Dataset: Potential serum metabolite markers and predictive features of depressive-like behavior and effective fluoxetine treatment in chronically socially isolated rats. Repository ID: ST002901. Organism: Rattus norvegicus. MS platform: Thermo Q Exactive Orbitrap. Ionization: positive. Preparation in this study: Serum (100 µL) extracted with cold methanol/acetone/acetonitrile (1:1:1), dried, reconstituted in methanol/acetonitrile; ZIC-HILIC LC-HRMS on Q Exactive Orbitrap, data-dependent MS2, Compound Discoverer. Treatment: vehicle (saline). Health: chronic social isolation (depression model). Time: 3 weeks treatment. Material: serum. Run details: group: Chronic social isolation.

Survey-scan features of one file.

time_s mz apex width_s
1717 83.0109 2.2e4 61
1721 368.3517 1.2e5 176
1721 83.0398 7.0e4 37
1721 141.9580 4.2e4 54
1721 205.0168 2.4e4 123
1721 782.5660 2.3e4 109
1724 367.3394 7.2e4 114
1724 124.0887 4.4e4 54
1727 118.0861 1.1e6 78
1727 83.0578 8.5e5 41
1727 88.0392 6.1e5 37
1727 110.0199 4.2e5 98
1727 105.1102 2.0e5 54
1727 390.3357 1.6e5 41
1727 145.0493 4.7e4 92
1727 89.5065 3.8e4 31
1727 87.0997 3.2e4 115
1727 62.0432 2.6e4 78
1727 340.3200 2.5e4 47
1731 84.0573 9.6e5 115
1731 130.0861 4.2e5 64
1731 82.0480 2.9e5 54
1731 102.0661 2.8e5 133
1731 101.0708 2.3e5 92
1731 67.0417 2.1e5 93
1731 85.0670 1.0e5 177
1734 356.3515 4.5e4 203
1734 109.0223 4.0e4 88
1734 174.9532 3.7e4 103
1734 786.5978 3.2e4 106
1734 129.1384 2.6e4 75
1734 101.0726 2.5e4 75
1734 759.5700 2.1e4 167
1734 328.9149 2.0e4 54
1738 60.0446 1.4e6 44
1738 74.0964 5.0e5 27
1738 83.0479 5.2e4 78
1738 130.5332 3.8e4 71
1741 83.0696 1.3e5 30
1741 83.0808 9.7e4 61
1741 369.3543 3.9e4 37
1741 92.0368 3.4e4 242
1741 127.0388 2.6e4 126
1744 83.0824 2.3e4 17
1748 111.0201 2.8e4 95
1751 74.0965 3.4e5 20
1751 83.0404 5.8e4 41
1751 83.0762 3.5e4 82
1751 241.0013 3.1e4 65
1751 130.0497 2.2e4 54
1754 199.9750 4.3e4 123
1754 810.5974 2.6e4 79
1761 61.0398 1.3e6 62
1761 84.0806 6.5e5 24
1761 83.0104 3.3e4 24
1761 308.2792 2.1e4 88
1765 60.0446 1.3e6 42
1765 88.0392 7.2e5 31
1765 146.9801 4.4e5 44
1765 366.3359 2.7e5 138
1765 343.3393 1.2e5 138
1765 172.9560 8.9e4 151
1765 128.0704 8.2e4 73
1765 83.0823 4.9e4 27
1765 215.9794 4.4e4 113
1765 186.9299 2.3e4 98
1768 83.0628 7.5e5 34
1768 94.0651 4.9e4 82
1775 82.0481 2.8e5 14
1775 83.0404 6.9e4 49
1775 225.9593 2.4e4 128
1778 74.0964 4.3e5 10
1778 83.0684 1.2e5 62
1778 82.0527 4.8e4 266
1778 230.9147 3.2e4 31
1778 96.0573 3.1e4 269
1778 83.0443 2.4e4 42
1782 130.0861 4.2e5 31
1782 213.9826 1.4e5 127
1785 83.0629 5.1e5 35
1789 108.0680 4.0e5 144
1793 82.0481 2.8e5 28
1796 74.0964 3.4e5 28
1799 110.5217 2.2e4 39
1806 342.3360 5.3e5 124
1806 370.3672 2.5e5 138
1806 118.1225 1.1e5 94
1806 391.3391 4.3e4 151
1806 83.0807 4.2e4 67
1810 74.0964 2.7e5 25
1810 184.9328 3.3e4 142
1814 124.0887 2.2e4 60
1817 72.0808 1.2e5 50
1817 133.0631 2.3e4 21
1821 108.0680 3.7e5 32
1821 67.0417 1.5e5 128
1824 84.0573 4.3e5 71
1831 104.1068 1.4e6 25
1835 83.0807 3.6e4 11
1835 83.0403 3.4e4 50
